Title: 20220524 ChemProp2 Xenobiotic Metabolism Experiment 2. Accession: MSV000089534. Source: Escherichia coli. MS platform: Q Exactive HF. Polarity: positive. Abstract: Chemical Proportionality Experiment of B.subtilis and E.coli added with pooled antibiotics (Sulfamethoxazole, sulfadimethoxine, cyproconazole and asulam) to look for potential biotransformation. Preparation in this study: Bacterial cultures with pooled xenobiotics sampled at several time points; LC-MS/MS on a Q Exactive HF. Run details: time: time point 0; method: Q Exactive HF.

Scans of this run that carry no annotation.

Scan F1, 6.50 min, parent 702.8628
59.050 0.06, 74.097 0.09, 89.060 0.07, 90.977 0.67, 91.901 0.07, 158.964 0.57, 226.952 1.00, 233.177 0.06
533.767 0.07

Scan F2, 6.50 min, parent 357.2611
91.058 0.08, 149.805 0.03, 220.930 0.03, 287.005 0.03, 303.312 0.03, 303.345 0.04, 353.425 0.03, 357.260 1.00

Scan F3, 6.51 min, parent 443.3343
68.099 0.04, 151.052 0.04, 246.963 0.04, 303.327 0.10, 362.257 0.04, 393.414 0.05, 443.334 1.00

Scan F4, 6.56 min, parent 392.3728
57.071 0.11, 74.097 1.00, 80.948 0.14, 129.988 0.05, 224.890 0.09

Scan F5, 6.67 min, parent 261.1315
70.065 0.11, 107.050 0.05, 135.003 0.06, 136.076 0.09, 224.888 0.12, 261.130 1.00

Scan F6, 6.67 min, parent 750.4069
74.097 0.08, 80.948 0.05, 90.977 0.07, 149.018 0.05, 216.922 0.12, 218.090 0.38, 226.950 0.07, 303.334 0.06
487.181 0.05, 693.349 0.22, 709.379 1.00, 750.408 0.05

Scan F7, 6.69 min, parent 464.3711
57.070 0.14, 70.877 0.06, 74.097 1.00, 135.003 0.09, 217.156 0.06, 329.114 0.06

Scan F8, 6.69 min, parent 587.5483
56.921 0.03, 107.142 0.03, 158.058 0.03, 303.323 0.05, 429.886 0.04, 587.547 1.00

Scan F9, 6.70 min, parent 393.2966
74.097 0.12, 80.948 0.12, 82.945 0.07, 122.058 0.05, 183.086 0.07, 257.022 0.05, 281.173 0.06, 393.297 1.00

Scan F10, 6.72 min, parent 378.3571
57.070 0.17, 74.097 1.00, 82.112 0.05, 106.951 0.06, 184.889 0.18, 224.888 0.15, 242.848 0.07, 350.838 0.07

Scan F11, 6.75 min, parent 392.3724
57.071 0.11, 66.081 0.04, 74.097 1.00, 80.948 0.14, 129.987 0.09, 224.887 0.12, 344.249 0.05

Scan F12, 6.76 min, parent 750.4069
216.922 0.05, 218.099 0.13, 471.149 0.05, 487.180 0.05, 693.349 0.21, 709.379 1.00, 750.399 0.06

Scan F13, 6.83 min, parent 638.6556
57.070 0.08, 74.097 0.42, 281.295 0.28, 282.279 0.97, 282.315 0.05, 299.305 0.23, 309.326 0.27, 310.310 1.00
327.337 0.19, 565.565 0.11

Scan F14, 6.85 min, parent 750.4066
80.948 0.04, 216.922 0.06, 218.031 0.14, 333.066 0.04, 471.148 0.05, 487.184 0.06, 693.348 0.27, 709.380 1.00
750.402 0.05

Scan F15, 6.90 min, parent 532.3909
57.071 0.12, 74.097 1.00, 221.232 0.14, 532.390 0.07

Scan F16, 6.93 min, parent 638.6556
57.071 0.05, 74.097 0.39, 281.294 0.24, 282.279 0.99, 283.263 0.05, 299.305 0.26, 303.340 0.04, 309.326 0.19
310.310 1.00, 327.337 0.25, 565.569 0.11

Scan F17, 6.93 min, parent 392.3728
57.071 0.09, 74.097 1.00, 80.948 0.12, 87.030 0.06, 122.860 0.05, 129.987 0.06, 238.732 0.05, 309.809 0.05
314.134 0.05

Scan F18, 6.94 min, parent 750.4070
74.097 0.08, 80.948 0.08, 90.977 0.10, 216.922 0.16, 226.951 0.07, 303.334 0.08, 333.067 0.04, 471.152 0.06
653.312 0.05, 693.349 0.26, 709.380 1.00

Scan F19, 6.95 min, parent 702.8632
89.060 0.06, 90.977 0.61, 158.964 0.63, 218.079 0.29, 218.106 0.20, 226.951 1.00, 237.060 0.04, 303.321 0.08
362.929 0.04

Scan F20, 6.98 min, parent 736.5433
57.071 0.14, 74.097 1.00, 439.204 0.05, 495.267 0.12, 551.324 0.08, 607.384 0.04

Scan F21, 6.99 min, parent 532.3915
57.070 0.12, 74.097 1.00, 224.896 0.09, 532.387 0.11

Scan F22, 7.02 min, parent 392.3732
50.026 0.05, 57.071 0.13, 59.058 0.06, 74.097 1.00, 80.948 0.14, 90.977 0.06, 96.041 0.05, 129.987 0.10
142.111 0.06, 218.973 0.12, 218.999 0.45, 303.330 0.07

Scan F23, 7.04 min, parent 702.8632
90.977 0.67, 158.964 0.60, 217.955 0.32, 217.983 0.16, 226.951 1.00, 303.328 0.10, 480.533 0.04

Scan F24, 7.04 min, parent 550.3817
57.070 0.12, 74.097 1.00, 303.338 0.04

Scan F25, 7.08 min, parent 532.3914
57.071 0.11, 74.097 1.00, 532.389 0.12

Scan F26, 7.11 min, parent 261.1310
62.888 0.03, 70.066 0.06, 135.002 0.05, 136.075 0.06, 147.919 0.04, 218.157 0.29, 218.184 0.17, 261.130 1.00

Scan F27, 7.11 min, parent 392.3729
57.071 0.14, 74.097 1.00, 80.949 0.11, 126.927 0.05, 129.987 0.10, 218.989 0.54, 247.230 0.06, 303.340 0.06

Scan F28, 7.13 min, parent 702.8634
90.977 0.66, 158.964 0.56, 226.951 1.00, 303.321 0.07

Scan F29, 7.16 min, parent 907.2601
73.047 0.35, 90.977 0.35, 91.058 1.00, 158.964 0.44, 167.055 0.61, 218.040 0.34, 218.068 0.38, 225.043 0.39
226.951 0.71, 239.094 0.47, 299.061 0.47, 355.069 0.28, 359.029 0.45, 360.028 0.28

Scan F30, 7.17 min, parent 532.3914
57.071 0.11, 74.097 1.00, 224.881 0.10, 456.918 0.04, 532.388 0.15
